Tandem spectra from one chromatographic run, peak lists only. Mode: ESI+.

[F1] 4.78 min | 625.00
TOP [50-100%] at m/z 509.2936, 562.3942, 365.1938, 523.2736.
HIGH [20-50%] at m/z 301.0716, 441.2466, 563.3971, 567.2980.
MID [5-20%] at m/z 510.2976, 307.1527, 443.2281, 362.1913, 133.0867, 525.2784, 317.1937, 311.1838, 581.2779, 524.2762.

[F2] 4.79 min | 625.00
TOP [50-100%] at m/z 562.3947, 509.2940, 523.2731, 365.1942.
HIGH [20-50%] at m/z 301.0722, 563.3978, 441.2466, 567.2984.
MID [5-20%] at m/z 362.1926, 307.1519, 510.2970, 133.0865, 525.2823, 311.1837, 443.2274, 581.2793, 537.2575, 524.2776.

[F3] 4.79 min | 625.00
TOP [50-100%] at m/z 562.3941, 509.2937, 523.2726.
HIGH [20-50%] at m/z 365.1935, 563.3973, 301.0709.
MID [5-20%] at m/z 362.1914, 441.2467, 525.2834, 133.0869, 510.2969, 307.1523, 567.2979, 311.1839, 524.2756, 537.2547, 450.2948, 286.0486.

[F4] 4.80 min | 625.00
TOP [50-100%] at m/z 562.3940, 509.2933.
HIGH [20-50%] at m/z 523.2730, 365.1937, 563.3967.
MID [5-20%] at m/z 362.1909, 301.0714, 133.0870, 525.2835, 510.2967, 441.2466, 307.1522, 450.2936, 537.2555, 524.2764, 569.3134, 311.1837, 567.2996.

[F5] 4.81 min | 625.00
TOP [50-100%] at m/z 562.3942, 509.2936.
HIGH [20-50%] at m/z 365.1935, 523.2728, 563.3969, 362.1913.
MID [5-20%] at m/z 133.0867, 510.2970, 525.2839, 441.2462, 450.2939, 569.3140, 307.1527, 524.2767, 301.0713, 337.1630, 537.2534, 89.0597.

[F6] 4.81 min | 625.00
TOP [50-100%] at m/z 562.3943, 509.2936, 365.1941.
HIGH [20-50%] at m/z 523.2729, 563.3967.
MID [5-20%] at m/z 510.2966, 362.1908, 441.2462, 133.0874, 450.2942, 307.1529, 525.2827, 318.2542, 366.1978, 337.1633, 569.3152, 209.2016, 524.2761.

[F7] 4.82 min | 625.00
TOP [50-100%] at m/z 509.2939, 562.3948, 365.1941.
HIGH [20-50%] at m/z 523.2728, 563.3976, 510.2971.
MID [5-20%] at m/z 441.2468, 450.2939, 307.1522, 209.2020, 318.2542, 366.1971, 133.0875, 362.1915, 525.2825, 337.1629, 537.2540, 443.2279.

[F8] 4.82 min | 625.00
TOP [50-100%] at m/z 509.2939, 365.1939, 562.3943.
HIGH [20-50%] at m/z 523.2730, 510.2972, 450.2944.
MID [5-20%] at m/z 441.2464, 563.3971, 209.2017, 307.1523, 366.1980, 318.2540, 133.0871, 537.2535, 525.2770, 347.1834, 435.2586, 443.2275.

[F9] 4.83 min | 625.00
TOP [50-100%] at m/z 509.2935, 365.1941.
HIGH [20-50%] at m/z 562.3945, 523.2726, 450.2939, 510.2973.
MID [5-20%] at m/z 209.2014, 441.2466, 307.1526, 563.3967, 366.1973, 318.2549, 404.2014, 114.0919, 347.1829, 537.2539, 435.2575, 127.1230.

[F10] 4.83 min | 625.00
TOP [50-100%] at m/z 509.2937, 365.1942.
HIGH [20-50%] at m/z 562.3945, 450.2944, 523.2731, 510.2977.
MID [5-20%] at m/z 209.2020, 441.2465, 366.1980, 307.1523, 563.3961, 404.2018, 435.2589, 451.2979, 127.1233, 347.1824, 114.0914, 149.0235.

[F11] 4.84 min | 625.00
TOP [50-100%] at m/z 509.2936, 365.1938.
HIGH [20-50%] at m/z 562.3947, 523.2731, 450.2944, 510.2972.
MID [5-20%] at m/z 209.2020, 307.1522, 366.1974, 441.2462, 563.3963, 404.2018, 347.1831, 435.2572, 451.2975, 127.1235, 524.2782, 149.0237.

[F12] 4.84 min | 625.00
TOP [50-100%] at m/z 509.2937, 365.1940.
HIGH [20-50%] at m/z 562.3945, 523.2728, 510.2973, 450.2943.
MID [5-20%] at m/z 209.2018, 366.1973, 307.1522, 563.3973, 441.2464, 404.2014, 524.2766, 347.1830, 435.2574, 127.1233, 525.2701.
LOW [0-5%] at m/z 114.0919.

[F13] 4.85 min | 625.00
TOP [50-100%] at m/z 509.2937, 365.1940.
HIGH [20-50%] at m/z 523.2729, 562.3943, 510.2973.
MID [5-20%] at m/z 450.2942, 209.2020, 366.1983, 307.1525, 563.3966, 441.2461, 524.2770, 347.1838, 435.2577, 545.2556, 404.2019, 127.1234, 525.2708.

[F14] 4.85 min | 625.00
TOP [50-100%] at m/z 509.2939, 365.1942.
HIGH [20-50%] at m/z 562.3950, 523.2736, 510.2971.
MID [5-20%] at m/z 366.1983, 209.2021, 307.1525, 563.3976, 450.2946, 441.2469, 347.1833, 524.2775, 545.2558, 435.2571, 537.2554, 114.0918, 127.1232.

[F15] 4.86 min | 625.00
TOP [50-100%] at m/z 365.1938, 509.2935, 562.3939.
HIGH [20-50%] at m/z 523.2728, 510.2970.
MID [5-20%] at m/z 366.1975, 307.1521, 563.3969, 209.2015, 441.2463, 450.2941, 347.1831, 435.2567, 524.2763, 545.2552, 401.1787, 537.2545, 350.2418.

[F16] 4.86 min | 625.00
TOP [50-100%] at m/z 509.2935, 365.1937, 562.3940.
HIGH [20-50%] at m/z 523.2727, 510.2971.
MID [5-20%] at m/z 307.1516, 366.1973, 563.3970, 441.2462, 450.2939, 209.2018, 347.1834, 435.2560, 524.2758, 537.2610, 545.2552, 401.1788, 114.0917.

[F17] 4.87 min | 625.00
TOP [50-100%] at m/z 509.2939, 365.1940.
HIGH [20-50%] at m/z 523.2730, 562.3947, 510.2970.
MID [5-20%] at m/z 307.1525, 366.1978, 441.2466, 450.2945, 563.3976, 347.1835, 524.2761, 435.2573, 209.2023, 463.2520, 545.2563, 311.1830, 537.2558.

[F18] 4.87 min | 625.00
TOP [50-100%] at m/z 509.2941, 365.1940.
HIGH [20-50%] at m/z 523.2734, 510.2977, 562.3943.
MID [5-20%] at m/z 441.2466, 307.1526, 366.1979, 450.2941, 233.2016, 347.1835, 524.2758, 537.2586, 563.3972, 435.2572, 463.2512, 151.1231.
LOW [0-5%] at m/z 114.0923.

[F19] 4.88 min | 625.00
TOP [50-100%] at m/z 509.2939, 365.1940.
HIGH [20-50%] at m/z 523.2731, 510.2974.
MID [5-20%] at m/z 366.1978, 441.2462, 307.1522, 450.2939, 233.2019, 562.3929, 347.1835, 151.1230, 524.2760, 463.2510, 463.3255, 435.2565.
LOW [0-5%] at m/z 114.0922, 311.1828.

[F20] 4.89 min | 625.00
TOP [50-100%] at m/z 365.1941, 509.2941.
HIGH [20-50%] at m/z 523.2731, 233.2016.
MID [5-20%] at m/z 510.2973, 366.1974, 450.2942, 307.1523, 441.2465, 151.1232, 347.1831, 463.3252, 463.2516, 524.2758, 311.1837, 562.3900, 69.0453.
LOW [0-5%] at m/z 105.0337.

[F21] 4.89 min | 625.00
TOP [50-100%] at m/z 365.1945, 509.2943.
HIGH [20-50%] at m/z 233.2023, 523.2738, 450.2949.
MID [5-20%] at m/z 151.1233, 366.1985, 307.1529, 510.2975, 441.2470, 347.1839, 311.1842, 463.3258, 69.0452, 463.2516, 524.2766, 105.0342, 451.2979.

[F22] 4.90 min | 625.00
TOP [50-100%] at m/z 365.1939, 233.2021, 509.2936.
HIGH [20-50%] at m/z 450.2940, 523.2725, 151.1232.
MID [5-20%] at m/z 307.1520, 366.1974, 311.1836, 463.3257, 441.2462, 69.0450, 347.1840, 510.2971, 451.2967, 384.2048, 234.2051, 105.0338.

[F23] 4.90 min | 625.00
TOP [50-100%] at m/z 365.1941, 450.2944, 233.2019.
HIGH [20-50%] at m/z 151.1233, 523.2734, 509.2934, 311.1836, 307.1527, 463.3267, 451.2975.
MID [5-20%] at m/z 69.0450, 366.1979, 384.2043, 441.2463, 553.3196, 114.0918, 234.2048, 347.1835.

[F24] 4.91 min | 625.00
TOP [50-100%] at m/z 450.2943, 233.2016, 365.1941.
HIGH [20-50%] at m/z 151.1233, 311.1832, 451.2973, 307.1518, 463.3263, 523.2724.
MID [5-20%] at m/z 69.0451, 553.3198, 384.2036, 114.0920, 234.2045, 441.2464, 366.1974, 509.2936, 567.2991.

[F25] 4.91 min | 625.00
TOP [50-100%] at m/z 450.2946, 233.2021, 365.1942.
HIGH [20-50%] at m/z 151.1232, 311.1837, 307.1525, 451.2973.
MID [5-20%] at m/z 553.3209, 463.3256, 69.0451, 384.2046, 523.2720, 234.2055, 114.0920, 441.2471, 567.2996, 366.1981, 611.3253.

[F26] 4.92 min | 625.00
TOP [50-100%] at m/z 233.2019, 450.2945, 151.1234, 365.1942.
HIGH [20-50%] at m/z 311.1838, 307.1526, 553.3199, 384.2049, 69.0452, 451.2976.
MID [5-20%] at m/z 463.3262, 234.2054, 567.2990, 133.0876, 569.3094, 568.2811, 441.2472, 114.0920.

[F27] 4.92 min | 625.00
TOP [50-100%] at m/z 233.2020, 151.1232.
HIGH [20-50%] at m/z 450.2942, 365.1940, 384.2048, 553.3198, 69.0451, 311.1833, 307.1525.
MID [5-20%] at m/z 234.2056, 569.3091, 133.0880, 567.2994, 568.2781, 451.2981, 613.3403, 463.3255, 384.7063.

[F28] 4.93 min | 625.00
TOP [50-100%] at m/z 233.2020, 151.1233.
HIGH [20-50%] at m/z 365.1939, 553.3203, 384.2047, 69.0450.
MID [5-20%] at m/z 450.2943, 234.2048, 307.1525, 569.3070, 311.1832, 567.2993, 568.2787, 133.0871, 384.7067, 361.2199, 613.3399, 611.3248.

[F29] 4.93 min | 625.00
TOP [50-100%] at m/z 233.2019, 151.1233.
HIGH [20-50%] at m/z 365.1940, 69.0451, 553.3203.
MID [5-20%] at m/z 234.2050, 384.2046, 567.2997, 307.1526, 568.2808, 569.3066, 133.0874, 361.2204, 450.2935, 311.1846, 441.2468, 341.2438, 549.3634.

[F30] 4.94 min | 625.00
TOP [50-100%] at m/z 233.2019, 151.1232.
HIGH [20-50%] at m/z 365.1936, 69.0449, 553.3193.
MID [5-20%] at m/z 234.2051, 567.3001, 307.1523, 384.2043, 568.2885, 341.2441, 361.2191, 311.1835, 441.2455, 569.3044, 611.3256, 366.1976, 152.1258.

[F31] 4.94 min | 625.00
TOP [50-100%] at m/z 233.2017, 151.1230.
HIGH [20-50%] at m/z 365.1939, 553.3197, 69.0450, 567.2990.
MID [5-20%] at m/z 234.2050, 307.1523, 361.2200, 341.2436, 311.1835, 441.2455, 426.2145, 554.3228, 568.2977, 366.1974, 149.0240, 611.3253.

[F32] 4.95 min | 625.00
TOP [50-100%] at m/z 233.2017, 553.3204, 151.1231, 365.1937.
HIGH [20-50%] at m/z 567.2997, 69.0450, 307.1527.
MID [5-20%] at m/z 361.2204, 426.2146, 311.1833, 234.2050, 341.2439, 554.3235, 441.2465, 568.2991, 423.3623, 366.1983, 149.0237.

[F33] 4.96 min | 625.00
TOP [50-100%] at m/z 553.3196, 233.2015, 365.1937, 567.2990.
HIGH [20-50%] at m/z 151.1228, 311.1834, 307.1520, 426.2144, 361.2196, 554.3231.
MID [5-20%] at m/z 69.0448, 441.2454, 423.3622, 341.2432, 366.1970, 441.3725, 234.2051, 581.2809.

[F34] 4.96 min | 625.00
TOP [50-100%] at m/z 553.3202, 365.1940, 567.2996.
HIGH [20-50%] at m/z 233.2021, 311.1835, 307.1522, 554.3234, 361.2196, 151.1234.
MID [5-20%] at m/z 423.3624, 426.2152, 441.2464, 441.3726, 315.0879, 568.3021, 366.1973, 581.2818, 423.2356.

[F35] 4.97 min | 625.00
TOP [50-100%] at m/z 553.3198.
HIGH [20-50%] at m/z 365.1936, 567.2991, 311.1833, 554.3229, 307.1522.
MID [5-20%] at m/z 423.3625, 361.2194, 233.2018, 441.2457, 441.3722, 315.0866, 423.2377, 568.3026, 581.2811, 151.1231, 487.2522, 463.3252.

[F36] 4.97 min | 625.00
TOP [50-100%] at m/z 553.3199.
HIGH [20-50%] at m/z 365.1938, 567.2995, 311.1841, 554.3234.
MID [5-20%] at m/z 423.3623, 307.1526, 361.2198, 441.3724, 441.2462, 423.2364, 315.0874, 599.3943, 233.2014, 581.2809, 568.3033, 421.1120, 149.0240.

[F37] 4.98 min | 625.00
TOP [50-100%] at m/z 553.3199.
HIGH [20-50%] at m/z 365.1939, 567.2991, 423.3627, 554.3231.
MID [5-20%] at m/z 311.1842, 441.3730, 307.1523, 361.2193, 599.3943, 513.2324, 423.2366, 581.2797, 441.2457, 617.4044, 436.2316, 149.0235, 421.1117.

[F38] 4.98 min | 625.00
TOP [50-100%] at m/z 553.3198.
HIGH [20-50%] at m/z 365.1940, 554.3229, 567.2990, 423.3625.
MID [5-20%] at m/z 441.3727, 513.2318, 599.3944, 307.1524, 436.2312, 361.2192, 311.1841, 617.4041, 424.3656, 450.2949, 581.2806, 569.2952, 423.2355.

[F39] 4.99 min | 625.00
TOP [50-100%] at m/z 553.3199.
HIGH [20-50%] at m/z 554.3234, 365.1941, 567.2991.
MID [5-20%] at m/z 423.3627, 513.2317, 441.3731, 436.2314, 599.3948, 450.2945, 307.1527, 361.2195, 569.2949, 617.4061.
LOW [0-5%] at m/z 568.3034, 555.3252, 376.2103, 366.1984.

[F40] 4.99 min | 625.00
TOP [50-100%] at m/z 553.3202.
HIGH [20-50%] at m/z 567.2997, 554.3236, 365.1942.
MID [5-20%] at m/z 513.2318, 423.3631, 436.2315, 450.2937, 441.3732, 568.3039, 569.2972, 376.2105, 307.1525, 599.3947.
LOW [0-5%] at m/z 555.3252, 149.0239, 361.2195, 366.1983.

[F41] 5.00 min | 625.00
TOP [50-100%] at m/z 553.3197.
HIGH [20-50%] at m/z 567.2989, 365.1938, 436.2308, 554.3228, 513.2313.
MID [5-20%] at m/z 450.2940, 376.2093, 568.3020, 381.1875, 307.1520, 549.3621, 437.2340, 581.2823, 366.1969, 569.2971, 149.0232, 114.0915.

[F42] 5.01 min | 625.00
TOP [50-100%] at m/z 553.3201.
HIGH [20-50%] at m/z 365.1942, 567.2995, 436.2309, 450.2940, 554.3229.
MID [5-20%] at m/z 513.2318, 376.2095, 381.1879, 568.3018, 406.2157, 307.1525, 437.2344, 581.2842, 149.0240, 366.1978, 549.3624, 569.3002.

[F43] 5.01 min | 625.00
TOP [50-100%] at m/z 553.3196.
HIGH [20-50%] at m/z 365.1938, 567.2993, 450.2939, 554.3226, 436.2310.
MID [5-20%] at m/z 406.2173, 381.1882, 376.2098, 513.2315, 307.1525, 568.3022, 366.1977, 114.0919, 569.3022, 441.2462, 149.0240, 451.2972.

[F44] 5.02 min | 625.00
TOP [50-100%] at m/z 553.3195.
HIGH [20-50%] at m/z 365.1936, 567.2984, 554.3229, 450.2940.
MID [5-20%] at m/z 406.2163, 436.2312, 381.1867, 366.1975, 307.1514, 441.2463, 569.3005, 568.3015, 513.2316, 581.2880, 114.0918, 149.0235, 405.1925.

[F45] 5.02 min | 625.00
TOP [50-100%] at m/z 553.3198.
HIGH [20-50%] at m/z 365.1942, 567.2991, 554.3227.
MID [5-20%] at m/z 406.2169, 450.2942, 307.1527, 366.1976, 569.3025, 441.2459, 568.3029, 149.0234, 563.3778, 133.0869, 381.1859, 513.2316, 581.3043, 479.2829.

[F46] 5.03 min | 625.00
TOP [50-100%] at m/z 553.3194.
HIGH [20-50%] at m/z 365.1936, 567.2986, 554.3224.
MID [5-20%] at m/z 406.2164, 307.1525, 149.0235, 366.1971, 569.3029, 581.2964, 563.3777, 441.2449, 133.0868, 513.2318, 450.2940, 406.7183, 568.3007, 479.2821.

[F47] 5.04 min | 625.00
TOP [50-100%] at m/z 553.3192.
HIGH [20-50%] at m/z 365.1934, 567.2985, 554.3226, 406.2166.
MID [5-20%] at m/z 149.0232, 307.1519, 569.3036, 133.0866, 366.1974, 563.3775, 406.7180, 513.2307, 207.0660, 581.2954, 441.2454, 613.3403, 568.3019.

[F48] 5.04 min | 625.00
TOP [50-100%] at m/z 553.3195, 365.1937.
HIGH [20-50%] at m/z 406.2170, 567.2986, 554.3225.
MID [5-20%] at m/z 149.0234, 563.3779, 307.1521, 569.3041, 406.7185, 133.0871, 207.0656, 366.1975, 513.2313, 405.1913, 613.3405, 421.1107, 347.1825.

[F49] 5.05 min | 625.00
TOP [50-100%] at m/z 553.3195, 365.1935.
HIGH [20-50%] at m/z 567.2990, 149.0235, 406.2169, 563.3774, 554.3227.
MID [5-20%] at m/z 207.0654, 307.1523, 421.1110, 569.3059, 366.1976, 406.7183, 133.0869, 405.1903, 277.1887, 229.0472, 597.3458.

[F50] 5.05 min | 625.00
TOP [50-100%] at m/z 365.1938, 553.3197, 149.0236, 563.3776.
HIGH [20-50%] at m/z 567.2986, 207.0658, 406.2163, 421.1106, 307.1518, 229.0478.
MID [5-20%] at m/z 277.1890, 554.3228, 366.1976, 597.3456, 405.1897, 121.0288, 564.3815, 347.1824.

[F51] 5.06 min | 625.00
TOP [50-100%] at m/z 365.1937, 149.0237.
HIGH [20-50%] at m/z 563.3785, 207.0660, 567.2987, 553.3201, 421.1109, 229.0477, 307.1520, 597.3464.
MID [5-20%] at m/z 277.1893, 121.0289, 366.1972, 405.1901, 448.2280, 347.1828, 406.2157, 564.3810.

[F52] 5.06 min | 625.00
TOP [50-100%] at m/z 365.1935, 149.0235.
HIGH [20-50%] at m/z 207.0657, 563.3776, 307.1521, 421.1104, 229.0476, 597.3446.
MID [5-20%] at m/z 366.1970, 567.2982, 121.0285, 539.2462, 347.1821, 405.1906, 448.2272, 277.1884, 564.3804, 553.3181.

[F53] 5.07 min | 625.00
TOP [50-100%] at m/z 365.1935.
HIGH [20-50%] at m/z 149.0235, 307.1518, 207.0656, 563.3773.
MID [5-20%] at m/z 597.3455, 366.1970, 421.1102, 229.0476, 347.1824, 539.2458, 405.1896, 567.2987, 121.0288, 611.3241, 448.2268, 441.2461, 114.0915.

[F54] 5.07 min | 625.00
TOP [50-100%] at m/z 365.1934.
HIGH [20-50%] at m/z 149.0234, 563.3784, 307.1521, 597.3466, 207.0655.
MID [5-20%] at m/z 366.1970, 421.1107, 229.0474, 347.1826, 611.3253, 405.1896, 539.2464, 567.2974, 114.0916, 121.0289, 427.2666, 564.3809.

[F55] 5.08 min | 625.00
TOP [50-100%] at m/z 365.1938.
HIGH [20-50%] at m/z 563.3784, 149.0236, 597.3469, 307.1521, 421.1105, 207.0660.
MID [5-20%] at m/z 229.0477, 611.3254, 366.1975, 347.1827, 405.1894, 564.3817, 567.2994, 114.0915, 507.2773, 311.1827, 441.2470.

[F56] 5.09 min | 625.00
TOP [50-100%] at m/z 365.1938, 563.3782, 597.3457.
HIGH [20-50%] at m/z 149.0235, 421.1111, 611.3258, 229.0477, 207.0656, 564.3813, 307.1525, 311.1833.
MID [5-20%] at m/z 366.1977, 405.1894, 567.2983, 405.2458, 114.0915, 441.2462, 598.3491.

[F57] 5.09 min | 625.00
TOP [50-100%] at m/z 563.3778, 365.1935, 597.3462.
HIGH [20-50%] at m/z 564.3807, 421.1108, 611.3243, 149.0234, 229.0475, 207.0655, 311.1830.
MID [5-20%] at m/z 307.1523, 598.3496, 405.1894, 567.2978, 547.8624, 441.2453, 405.2447, 114.0916.

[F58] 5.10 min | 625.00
TOP [50-100%] at m/z 563.3776, 597.3457.
HIGH [20-50%] at m/z 365.1935, 564.3803, 611.3250, 421.1105, 311.1829, 149.0236.
MID [5-20%] at m/z 207.0658, 229.0477, 598.3489, 405.2449, 547.8619, 441.2456, 307.1519, 114.0916, 405.1894, 576.4091.

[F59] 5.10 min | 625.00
TOP [50-100%] at m/z 563.3781, 597.3459.
HIGH [20-50%] at m/z 611.3251, 149.0234, 421.1109, 311.1829, 564.3810, 365.1940, 207.0658, 229.0476, 598.3510.
MID [5-20%] at m/z 307.1521, 405.2450, 114.0915, 547.8622, 576.4090, 441.2452, 84.9599.

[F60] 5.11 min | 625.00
TOP [50-100%] at m/z 597.3457, 563.3779.
HIGH [20-50%] at m/z 149.0234, 611.3247, 229.0475, 421.1111, 598.3496, 207.0657, 311.1832, 365.1938, 564.3810.
MID [5-20%] at m/z 307.1532, 405.2460, 547.8608, 576.4078, 114.0914, 612.3291, 441.2454.

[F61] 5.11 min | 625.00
TOP [50-100%] at m/z 597.3458, 563.3779.
HIGH [20-50%] at m/z 149.0235, 598.3499, 229.0476, 611.3254, 421.1107, 207.0657.
MID [5-20%] at m/z 365.1940, 564.3810, 311.1832, 576.4080, 405.2461, 307.1531, 428.2312, 613.3239, 114.0919, 547.8628.

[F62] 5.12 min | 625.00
TOP [50-100%] at m/z 597.3452.
HIGH [20-50%] at m/z 563.3779, 598.3495, 149.0234.
MID [5-20%] at m/z 611.3251, 229.0472, 421.1104, 207.0652, 564.3803, 365.1935, 576.4075, 428.2307, 311.1831, 613.3238, 405.2444, 599.3520, 307.1528.
LOW [0-5%] at m/z 575.3647.

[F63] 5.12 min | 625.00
TOP [50-100%] at m/z 597.3456.
HIGH [20-50%] at m/z 563.3778, 598.3496.
MID [5-20%] at m/z 149.0234, 611.3250, 564.3805, 207.0653, 229.0473, 365.1935, 421.1107, 428.2304, 576.4075, 613.3231, 405.2459, 599.3519, 575.3635, 307.1527.
LOW [0-5%] at m/z 133.0873.

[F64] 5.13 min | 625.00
TOP [50-100%] at m/z 597.3461.
HIGH [20-50%] at m/z 563.3784, 598.3500, 149.0237.
MID [5-20%] at m/z 611.3251, 564.3812, 207.0659, 365.1934, 428.2303, 229.0477, 613.3237, 576.4082, 421.1118, 599.3525, 450.2938, 405.2454, 121.0287, 307.1533.

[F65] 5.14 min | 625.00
TOP [50-100%] at m/z 597.3453.
HIGH [20-50%] at m/z 563.3775, 149.0235, 598.3492, 611.3247.
MID [5-20%] at m/z 428.2310, 365.1936, 207.0656, 564.3807, 450.2933, 229.0471, 441.2459, 613.3257, 421.1112, 576.4080, 311.1833, 307.1526, 405.2456.

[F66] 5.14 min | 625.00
TOP [50-100%] at m/z 597.3458, 563.3782.
HIGH [20-50%] at m/z 428.2308, 149.0235, 611.3251, 598.3495, 365.1936, 450.2935.
MID [5-20%] at m/z 441.2461, 207.0658, 564.3809, 311.1836, 428.7311, 613.3309, 405.2455, 307.1525, 427.2665, 229.0476.

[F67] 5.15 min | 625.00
TOP [50-100%] at m/z 597.3463, 563.3779, 428.2305.
HIGH [20-50%] at m/z 450.2941, 611.3252, 149.0237, 441.2459, 365.1941, 598.3497, 311.1834, 428.7321.
MID [5-20%] at m/z 564.3806, 405.2457, 613.3327, 207.0660, 427.2668, 307.1525, 133.0869.

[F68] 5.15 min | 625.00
TOP [50-100%] at m/z 597.3459.
HIGH [20-50%] at m/z 563.3780, 428.2304, 450.2938, 441.2459, 611.3251, 365.1935, 598.3492, 311.1831, 149.0233.
MID [5-20%] at m/z 405.2452, 428.7314, 613.3323, 564.3805, 307.1518, 427.2672, 576.4095, 451.2978.

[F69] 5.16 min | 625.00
TOP [50-100%] at m/z 597.3457.
HIGH [20-50%] at m/z 441.2457, 563.3778, 450.2936, 611.3250, 598.3495, 365.1935, 428.2301.
MID [5-20%] at m/z 311.1830, 405.2450, 149.0237, 613.3297, 564.3809, 428.7317, 133.0875, 307.1526, 576.4084, 451.2968.

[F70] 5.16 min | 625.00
TOP [50-100%] at m/z 597.3461.
HIGH [20-50%] at m/z 441.2459, 598.3500, 563.3785, 365.1939, 611.3254.
MID [5-20%] at m/z 450.2942, 405.2451, 311.1837, 428.2316, 564.3815, 613.3259, 576.4082, 442.2499, 149.0237, 581.3145, 612.3286, 481.2756.

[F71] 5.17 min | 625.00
TOP [50-100%] at m/z 597.3461.
HIGH [20-50%] at m/z 598.3498, 441.2461, 611.3250.
MID [5-20%] at m/z 365.1936, 563.3778, 405.2456, 450.2941, 613.3239, 463.3260, 599.3534, 311.1834, 581.3145, 612.3291, 149.0241.
LOW [0-5%] at m/z 564.3804, 481.2767, 442.2498.

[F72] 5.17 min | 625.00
TOP [50-100%] at m/z 597.3459.
HIGH [20-50%] at m/z 598.3497.
MID [5-20%] at m/z 611.3248, 441.2462, 365.1938, 563.3785, 405.2463, 599.3513, 463.3255, 613.3223, 425.2154.
LOW [0-5%] at m/z 581.3152, 612.3286, 383.1616, 481.2763.

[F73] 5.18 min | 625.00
TOP [50-100%] at m/z 597.3455.
HIGH [20-50%] at m/z 598.3492, 611.3245.
MID [5-20%] at m/z 441.2456, 365.1935, 563.3777, 425.2148, 405.2454, 463.3253, 613.3218, 383.1627, 599.3513, 612.3273.
LOW [0-5%] at m/z 149.0235, 481.2759, 427.2654, 581.3149, 133.0868.

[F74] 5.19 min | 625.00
TOP [50-100%] at m/z 597.3458.
HIGH [20-50%] at m/z 611.3248, 598.3492.
MID [5-20%] at m/z 425.2157, 383.1621, 463.3248, 441.2459, 405.2458, 612.3289, 149.0236, 563.3776, 427.2668, 481.2756, 613.3221, 365.1929, 114.0917, 599.3527, 581.3146.

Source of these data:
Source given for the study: cover crops
Preparation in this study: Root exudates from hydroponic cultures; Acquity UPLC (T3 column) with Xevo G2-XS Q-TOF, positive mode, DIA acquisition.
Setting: hydroponic
Method: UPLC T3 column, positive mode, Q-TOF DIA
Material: root exudate
Title: CoverCrop RootExudates LCMS/MS DIA
